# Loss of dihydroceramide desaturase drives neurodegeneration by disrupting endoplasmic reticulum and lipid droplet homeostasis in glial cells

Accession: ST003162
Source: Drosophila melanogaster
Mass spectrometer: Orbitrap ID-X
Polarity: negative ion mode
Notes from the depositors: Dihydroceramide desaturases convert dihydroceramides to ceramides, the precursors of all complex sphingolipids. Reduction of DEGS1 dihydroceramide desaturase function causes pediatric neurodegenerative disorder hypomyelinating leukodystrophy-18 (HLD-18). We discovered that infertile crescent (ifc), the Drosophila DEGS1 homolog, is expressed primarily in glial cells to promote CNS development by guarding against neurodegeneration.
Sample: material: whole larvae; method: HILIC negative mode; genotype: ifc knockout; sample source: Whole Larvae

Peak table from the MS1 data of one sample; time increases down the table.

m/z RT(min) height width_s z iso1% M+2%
91.022 2.74 7.9e4 2 - - -
124.040 2.74 1.7e4 14 - - -
92.025 2.75 5.5e4 4 - - -
279.048 2.75 2.9e4 4 - - -
196.065 2.77 1.8e4 3 - - -
132.900 2.77 1.7e4 28 - - -
91.022 2.78 1.0e5 7 - - -
110.025 2.78 9.6e4 10 1 8 41
202.071 2.78 7.3e4 2 - - -
91.030 2.78 6.4e4 4 - - -
115.076 2.78 5.2e4 43 - - -
121.041 2.78 4.9e4 36 - - -
107.025 2.78 3.7e4 5 - - -
135.895 2.78 3.5e4 28 - - -
187.098 2.78 3.4e4 18 - - -
155.002 2.78 3.0e4 44 - - -
140.035 2.78 2.9e4 10 - - -
96.977 2.78 2.5e4 4 - - -
495.118 2.78 2.5e4 7 1 25 -
303.083 2.78 2.4e4 6 - - -
202.062 2.78 2.3e4 6 - - -
429.092 2.78 2.2e4 11 - - -
133.041 2.78 2.2e4 82 - - -
118.051 2.78 2.1e4 109 - - -
251.079 2.78 1.6e4 6 - - -
136.892 2.79 1.0e5 29 - - -
90.010 2.79 5.2e4 9 - - -
181.052 2.79 1.3e4 129 - - -
200.057 2.79 6.3e4 10 - - -
157.052 2.79 3.5e4 4 1 12 -
152.035 2.79 3.4e4 9 - - -
280.036 2.79 3.3e4 7 - - -
256.237 2.79 2.8e4 58 - - -
475.077 2.79 2.7e4 8 1 22 -
161.046 2.79 2.6e4 10 - - -
119.025 2.80 6.2e4 20 - - -
202.071 2.80 5.6e4 5 - - -
114.936 2.80 4.9e4 16 - - -
202.084 2.80 4.4e4 6 - - -
130.041 2.80 2.7e4 13 - - -
284.268 2.80 2.4e4 45 - - -
202.068 2.80 2.4e4 8 - - -
487.132 2.80 2.0e4 8 1 23 -
306.058 2.80 1.8e4 9 - - -
101.061 2.80 1.3e4 13 - - -
281.027 2.80 1.3e4 6 - - -
141.021 2.81 7.1e4 12 - - -
173.487 2.81 2.0e4 6 - - -
159.103 2.81 1.3e4 46 - - -
87.009 2.82 3.1e4 26 - - -
246.057 2.82 3.6e4 85 - - -
122.025 2.82 2.0e4 13 - - -
201.071 2.82 1.4e4 6 - - -
179.056 2.83 1.4e5 8 1 5 -
83.025 2.83 1.2e5 7 - - -
76.970 2.83 8.6e4 28 - - -
116.025 2.83 6.7e4 13 - - -
202.085 2.83 6.0e4 2 - - -
281.043 2.83 5.0e4 11 - - -
260.104 2.83 4.7e4 16 1 19 -
286.068 2.83 4.2e4 8 - - -
196.065 2.83 2.9e4 4 - - -
475.076 2.83 2.7e4 10 - - -
136.863 2.83 1.7e4 19 - - -
325.184 2.83 1.5e4 5 - - -
107.025 2.84 3.9e4 113 - - -
159.031 2.84 3.5e4 31 - - -
173.489 2.84 3.4e4 3 - - -
495.119 2.84 2.3e4 10 - - -
279.051 2.84 1.9e4 4 - - -
132.929 2.84 1.7e4 62 - - -
283.040 2.84 1.6e4 10 - - -
94.030 2.84 1.6e4 13 - - -
110.940 2.85 4.0e4 7 - - -
281.054 2.85 1.5e4 11 - - -
144.020 2.85 1.3e4 80 - - -
96.009 2.85 1.3e4 64 - - -
179.056 2.88 1.2e5 4 - - -
91.030 2.88 4.7e4 4 - - -
134.047 2.88 3.6e4 20 - - -
144.057 2.88 1.4e4 65 - - -
92.025 2.89 1.1e5 8 - - -
99.020 2.89 4.2e4 19 - - -
90.010 2.90 4.6e4 3 - - -
98.967 2.91 7.3e4 3 - - -
91.022 2.91 6.6e4 21 - - -
114.936 2.91 4.1e4 4 - - -
116.025 2.93 5.2e4 3 - - -
193.072 2.94 8.9e4 14 1 7 -
171.008 2.95 8.6e4 10 - - -
173.005 2.95 2.7e4 10 - - -
179.056 2.96 9.9e4 4 - - -
229.049 2.97 4.4e4 12 1 9 29
341.064 2.97 2.9e4 18 - - -
159.077 2.97 1.6e4 16 - - -
215.104 2.97 5.1e4 11 1 11 -
157.052 2.98 2.7e4 12 - - -
130.041 2.98 2.1e4 8 - - -
96.977 2.98 1.5e4 5 - - -
96.977 3.03 1.6e4 47 - - -
269.126 3.03 3.2e4 9 1 13 -
313.086 3.03 2.8e4 8 1 14 -
164.072 3.04 6.1e4 6 - - -
130.041 3.04 2.0e4 4 - - -
70.946 3.05 2.0e4 18 - - -
196.065 3.05 2.0e4 3 - - -
185.093 3.06 9.5e4 6 1 7 -
88.040 3.06 4.3e4 7 - - -
135.031 3.07 1.5e5 4 - - -
91.030 3.07 3.6e4 8 - - -
130.087 3.08 8.3e4 9 1 8 -
292.140 3.08 3.4e4 6 1 12 -
202.108 3.08 2.0e4 7 1 13 -
213.017 3.09 1.3e4 20 - - -
130.041 3.10 2.0e4 6 1 11 12
72.943 3.10 1.7e4 16 - - -
196.065 3.10 1.8e4 3 - - -
179.056 3.11 9.4e4 16 - - -
132.868 3.11 4.7e4 32 - - -
231.007 3.12 6.7e4 37 1 9 -
119.025 3.12 4.9e4 6 - - -
151.026 3.15 5.3e4 3 - - -
157.052 3.16 2.7e4 7 - - -
76.970 3.17 4.0e4 8 - - -
111.020 3.18 4.6e4 3 - - -
91.030 3.18 3.9e4 5 - - -
121.041 3.18 3.8e4 31 - - -
112.052 3.18 3.3e4 19 - - -
110.940 3.19 3.7e4 41 - - -
187.072 3.20 5.4e4 38 - - -
196.065 3.20 2.0e4 8 - - -
393.059 3.20 1.3e4 19 - - -
168.034 3.21 8.9e4 12 - - -
134.047 3.21 1.9e4 3 - - -
218.026 3.21 1.9e4 12 - - -
97.041 3.22 6.0e4 3 - - -
116.025 3.23 5.5e4 5 - - -
111.020 3.23 4.6e4 11 - - -
89.024 3.24 2.1e5 18 - - -
96.960 3.24 1.6e4 15 - - -
92.928 3.25 4.0e4 14 - - -
165.075 3.26 5.8e4 5 - - -
130.041 3.28 1.9e4 3 - - -
83.025 3.28 8.9e4 32 - - -
88.040 3.28 5.0e4 11 - - -
157.052 3.28 3.2e4 4 - - -
119.025 3.29 4.9e4 22 - - -
91.022 3.30 5.6e4 28 - - -
108.020 3.30 4.8e4 6 - - -
90.010 3.30 4.7e4 25 - - -
99.009 3.30 3.9e4 14 - - -
315.108 3.30 1.6e4 11 - - -
135.945 3.31 1.0e5 10 - - -
97.041 3.31 7.5e4 7 - - -
129.019 3.31 6.3e4 17 - - -
147.045 3.31 5.5e4 4 - - -
137.036 3.31 1.6e4 105 - - -
130.041 3.32 2.3e4 5 1 14 -
196.065 3.32 2.0e4 6 - - -
185.022 3.33 1.7e5 24 1 5 2
141.021 3.33 6.4e4 37 - - -
157.052 3.33 3.4e4 5 - - -
172.063 3.33 3.0e4 58 1 11 -
187.003 3.33 2.3e4 16 - - -
393.059 3.33 1.6e4 15 - - -
88.040 3.34 4.6e4 4 - - -
165.075 3.34 1.5e5 5 - - -
99.009 3.35 4.2e4 5 - - -
112.052 3.37 3.2e4 12 - - -
134.895 3.39 8.9e4 3 - - -
147.045 3.39 9.9e4 12 - - -
90.010 3.40 4.3e4 6 - - -
134.895 3.42 9.7e4 7 - - -
108.020 3.42 5.4e4 3 - - -
91.030 3.42 3.8e4 4 - - -
157.052 3.42 3.1e4 18 - - -
152.023 3.42 1.5e4 19 - - -
99.009 3.43 4.7e4 7 - - -
159.031 3.43 3.3e4 23 - - -
196.065 3.43 1.8e4 3 - - -
153.030 3.43 1.4e4 31 - - -
132.868 3.44 5.0e4 24 - - -
129.019 3.44 7.3e4 6 - - -
91.030 3.45 3.7e4 5 - - -
141.031 3.45 2.6e4 29 - - -
130.041 3.45 2.2e4 9 1 15 -
200.048 3.46 6.5e4 18 - - -
202.046 3.46 4.5e4 21 - - -
108.020 3.46 4.3e4 4 1 6 -
92.928 3.46 3.9e4 8 - - -
136.863 3.46 1.4e4 52 - - -
90.010 3.47 4.6e4 18 - - -
157.027 3.47 1.4e4 9 - - -
138.031 3.48 5.1e4 65 - - -
196.065 3.50 2.0e4 4 - - -
225.025 3.50 1.4e4 10 - - -
92.928 3.50 4.5e4 3 - - -
121.051 3.51 1.9e4 11 - - -
94.925 3.52 3.5e4 66 - - -
91.030 3.53 3.8e4 12 - - -
